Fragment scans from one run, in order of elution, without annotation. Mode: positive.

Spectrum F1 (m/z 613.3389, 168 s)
# Ion m/z	Height
137.0585	0.04
151.0366	0.04
177.0525	0.04
303.0496	1.00
304.0510	0.29
305.0500	0.07
317.0619	0.06
613.3376	0.27

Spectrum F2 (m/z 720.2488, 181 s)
# Ion m/z	Height
126.0907	0.04
135.1158	0.04
144.1006	0.17
151.0379	0.05
252.1198	0.06
270.1330	0.12
288.1422	0.15
301.0700	1.00
302.0742	0.16
402.1727	0.10
420.1855	0.45
421.1909	0.11
588.2025	0.04
720.2454	0.61

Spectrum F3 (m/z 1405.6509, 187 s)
# Ion m/z	Height
127.0384	0.10
145.0490	0.29
161.1315	0.05
163.0595	0.35
167.1062	0.04
253.1942	0.05
271.2046	0.16
289.2160	1.00
290.2187	0.19
325.1125	0.20
415.3193	0.08
433.3302	0.28
434.3330	0.07
451.2682	0.15
452.2711	0.04
595.3826	0.17
596.3862	0.06
757.4349	0.06

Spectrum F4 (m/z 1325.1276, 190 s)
# Ion m/z	Height
115.0733	0.08
127.0383	0.11
145.0484	0.29
161.1299	0.07
163.0604	0.40
271.2048	0.22
289.0865	0.08
289.2151	1.00
290.2190	0.19
325.1101	0.23
415.3217	0.12
416.3189	0.06
433.3298	0.33
434.3296	0.10
451.2670	0.16
595.3807	0.16
596.3850	0.10
758.4319	0.07

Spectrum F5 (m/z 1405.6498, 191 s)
# Ion m/z	Height
127.0384	0.09
145.0490	0.31
163.0596	0.35
253.1935	0.08
271.2048	0.21
272.2081	0.05
289.0913	0.07
289.2156	1.00
290.2186	0.16
325.1121	0.26
415.3190	0.10
433.3305	0.26
434.3326	0.08
451.2662	0.17
452.2719	0.06
595.3813	0.23
596.3848	0.05
757.4317	0.07

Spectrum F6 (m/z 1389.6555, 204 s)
# Ion m/z	Height
127.0384	0.11
145.0488	0.39
161.1316	0.09
163.0595	0.56
255.2095	0.42
256.2134	0.09
273.2205	1.00
274.2235	0.22
325.1124	0.39
415.3180	0.07
417.3358	0.40
418.3379	0.11
435.2722	0.24
436.2748	0.08
577.3701	0.07
579.3875	0.30
580.3911	0.09
741.4401	0.12

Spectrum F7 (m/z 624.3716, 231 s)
# Ion m/z	Height
306.1530	0.05
331.9480	0.03
393.9682	0.05
413.9744	0.02
415.9697	0.03
455.9851	0.05
457.9829	0.02
475.9926	0.06
477.9865	0.05
540.0039	0.16
541.0078	0.03
558.0132	0.07
622.0279	1.00

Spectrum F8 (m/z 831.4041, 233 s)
# Ion m/z	Height
120.0801	0.06
137.0695	0.07
146.0597	0.08
222.1588	0.06
225.0999	0.04
250.1542	1.00
251.1566	0.15
282.1099	0.04
309.1219	0.05
310.1896	0.12
311.1920	0.03
312.2070	0.04
338.1853	0.09
339.1859	0.05
356.1964	0.07
474.1997	0.04
829.3907	0.05
831.3918	0.04

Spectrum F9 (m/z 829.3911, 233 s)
# Ion m/z	Height
120.0796	0.04
137.0709	0.04
146.0593	0.07
199.1223	0.02
222.1594	0.04
250.1545	1.00
251.1570	0.14
282.1125	0.02
293.1270	0.03
309.1205	0.03
310.1895	0.09
312.2043	0.03
338.1851	0.11
339.1877	0.02
356.1968	0.04
474.2019	0.02
723.3472	0.02
829.3911	0.05

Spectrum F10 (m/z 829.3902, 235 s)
# Ion m/z	Height
120.0801	0.04
137.0708	0.05
146.0592	0.09
194.1422	0.04
222.1587	0.07
250.1538	1.00
251.1574	0.17
293.1275	0.03
309.1222	0.04
310.1909	0.13
312.2041	0.04
338.1862	0.16
339.1892	0.03
356.1956	0.09
363.0905	0.03
365.1022	0.06
474.1977	0.04
829.3904	0.08

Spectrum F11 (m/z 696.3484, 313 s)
# Ion m/z	Height
145.1028	0.48
243.2089	0.28
261.2171	0.63
277.1417	0.31
335.2560	0.28
353.2725	0.32
358.1632	1.00
358.6601	0.52
537.3051	0.90

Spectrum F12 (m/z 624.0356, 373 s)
# Ion m/z	Height
267.9443	0.02
351.9601	0.03
393.9687	0.05
415.9704	0.04
455.9869	0.03
457.9805	0.02
475.9928	0.03
477.9874	0.08
540.0060	0.20
541.0078	0.03
558.0170	0.05
622.0284	1.00
624.0355	0.02

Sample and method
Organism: Capsicum annuum
Instrument: maXis
Preparation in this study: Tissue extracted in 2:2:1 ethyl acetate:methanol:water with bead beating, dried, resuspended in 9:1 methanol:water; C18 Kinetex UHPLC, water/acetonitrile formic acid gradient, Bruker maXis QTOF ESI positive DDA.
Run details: material: dry fruit; method: maXis QTOF, C18, positive mode
Study: 3D Nightshade MaXis
Repository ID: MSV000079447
